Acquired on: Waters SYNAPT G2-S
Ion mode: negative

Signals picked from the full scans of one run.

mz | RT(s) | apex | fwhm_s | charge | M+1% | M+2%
652.784 | 654 | 7.1e2 | 52 | - | - | -
416.873 | 654 | 5.6e2 | 76 | - | - | -
432.854 | 654 | 4.8e2 | 61 | - | - | -
764.754 | 654 | 3.6e2 | 28 | - | - | -
774.787 | 654 | 3.0e2 | 33 | - | - | -
826.814 | 654 | 2.4e2 | 48 | - | - | -
605.878 | 654 | 2.3e2 | 36 | - | - | -
408.851 | 654 | 2.0e2 | 35 | - | - | -
798.731 | 654 | 2.0e2 | 40 | - | - | -
328.810 | 659 | 6.4e2 | 101 | - | - | -
690.828 | 659 | 3.5e2 | 56 | - | - | -
213.039 | 659 | 2.1e2 | 36 | - | - | -
516.826 | 659 | 1.6e2 | 68 | - | - | -
280.899 | 662 | 9.3e2 | 53 | - | - | -
668.758 | 662 | 4.4e2 | 88 | - | - | -
710.747 | 662 | 4.4e2 | 64 | 1 | 33 | -
736.744 | 662 | 4.3e2 | 48 | - | - | -
774.799 | 662 | 3.2e2 | 101 | - | - | -
134.061 | 662 | 2.6e2 | 64 | - | - | -
790.751 | 662 | 2.2e2 | 51 | - | - | -
580.909 | 662 | 2.1e2 | 40 | - | - | -
326.903 | 662 | 2.1e2 | 45 | - | - | -
621.856 | 662 | 2.1e2 | 69 | - | - | -
724.875 | 662 | 2.0e2 | 33 | - | - | -
358.847 | 666 | 4.6e2 | 93 | - | - | -
814.690 | 666 | 3.1e2 | 56 | - | - | -
490.807 | 666 | 2.6e2 | 53 | - | - | -
233.155 | 666 | 2.6e2 | 28 | - | - | -
684.735 | 666 | 2.4e2 | 48 | - | - | -
584.794 | 670 | 5.5e2 | 36 | - | - | -
822.717 | 670 | 3.3e2 | 25 | - | - | -
722.773 | 670 | 3.0e2 | 108 | - | - | -
806.739 | 670 | 2.9e2 | 61 | - | - | -
664.826 | 670 | 2.6e2 | 36 | - | - | -
602.775 | 670 | 2.3e2 | 28 | - | - | -
340.865 | 670 | 2.1e2 | 68 | - | - | -
237.945 | 674 | 3.9e2 | 161 | - | - | -
656.887 | 674 | 3.7e2 | 32 | - | - | -
848.726 | 674 | 2.9e2 | 73 | - | - | -
434.851 | 674 | 1.8e2 | 40 | - | - | -
834.752 | 674 | 1.7e2 | 32 | - | - | -
752.729 | 679 | 3.6e2 | 28 | - | - | -
444.893 | 679 | 2.7e2 | 129 | - | - | -
606.869 | 679 | 2.0e2 | 84 | - | - | -
740.760 | 679 | 1.9e2 | 41 | - | - | -
151.012 | 679 | 1.2e2 | 36 | - | - | -
774.787 | 682 | 3.4e2 | 28 | - | - | -
538.884 | 682 | 3.1e2 | 56 | - | - | -
773.790 | 682 | 2.8e2 | 28 | - | - | -
341.199 | 682 | 2.4e2 | 36 | - | - | -
341.003 | 682 | 2.4e2 | 28 | - | - | -
802.769 | 682 | 2.0e2 | 33 | - | - | -
178.051 | 687 | 8.6e2 | 259 | - | - | -
626.789 | 687 | 6.3e2 | 40 | - | - | -
680.804 | 687 | 3.4e2 | 53 | - | - | -
804.725 | 687 | 2.7e2 | 56 | - | - | -
798.801 | 687 | 2.6e2 | 64 | - | - | -
696.777 | 690 | 4.6e2 | 101 | - | - | -
220.955 | 690 | 2.9e2 | 53 | - | - | -
432.861 | 690 | 2.9e2 | 35 | - | - | -
569.838 | 690 | 1.9e2 | 28 | - | - | -
584.804 | 694 | 8.3e2 | 36 | - | - | -
754.732 | 694 | 3.2e2 | 68 | - | - | -
738.748 | 694 | 2.8e2 | 80 | - | - | -
266.881 | 694 | 2.7e2 | 93 | - | - | -
689.836 | 694 | 2.4e2 | 64 | - | - | -
100.926 | 694 | 2.1e2 | 61 | - | - | -
721.788 | 694 | 2.0e2 | 36 | - | - | -
780.779 | 694 | 1.7e2 | 32 | - | - | -
791.765 | 694 | 1.4e2 | 36 | - | - | -
422.826 | 699 | 3.0e2 | 33 | - | - | -
213.038 | 699 | 1.9e2 | 64 | - | - | -
841.773 | 699 | 1.3e2 | 32 | - | - | -
432.851 | 702 | 8.1e2 | 48 | - | - | -
485.877 | 702 | 3.6e2 | 48 | - | - | -
737.769 | 702 | 2.2e2 | 40 | - | - | -
706.814 | 702 | 2.1e2 | 32 | - | - | -
808.748 | 702 | 1.7e2 | 41 | - | - | -
790.816 | 702 | 1.5e2 | 36 | - | - | -
280.906 | 707 | 4.6e2 | 56 | - | - | -
738.755 | 707 | 4.2e2 | 125 | - | - | -
668.771 | 707 | 3.9e2 | 80 | - | - | -
628.790 | 707 | 3.3e2 | 35 | - | - | -
448.823 | 707 | 3.1e2 | 84 | - | - | -
773.803 | 707 | 3.0e2 | 108 | - | - | -
553.872 | 707 | 2.6e2 | 56 | - | - | -
491.358 | 707 | 1.8e2 | 84 | - | - | -
337.207 | 707 | 1.8e2 | 25 | - | - | -
796.720 | 707 | 1.5e2 | 28 | - | - | -
762.676 | 707 | 1.4e2 | 41 | - | - | -
381.231 | 710 | 1.4e3 | 33 | 1 | 22 | -
516.815 | 710 | 5.2e2 | 48 | - | - | -
778.736 | 710 | 5.0e2 | 112 | - | - | -
836.699 | 710 | 3.4e2 | 40 | - | - | -
296.872 | 710 | 3.1e2 | 152 | - | - | -
129.929 | 710 | 2.4e2 | 25 | - | - | -
296.891 | 710 | 2.0e2 | 56 | - | - | -
353.200 | 710 | 1.9e2 | 33 | - | - | -
698.781 | 710 | 1.9e2 | 28 | - | - | -
670.773 | 710 | 1.6e2 | 36 | - | - | -
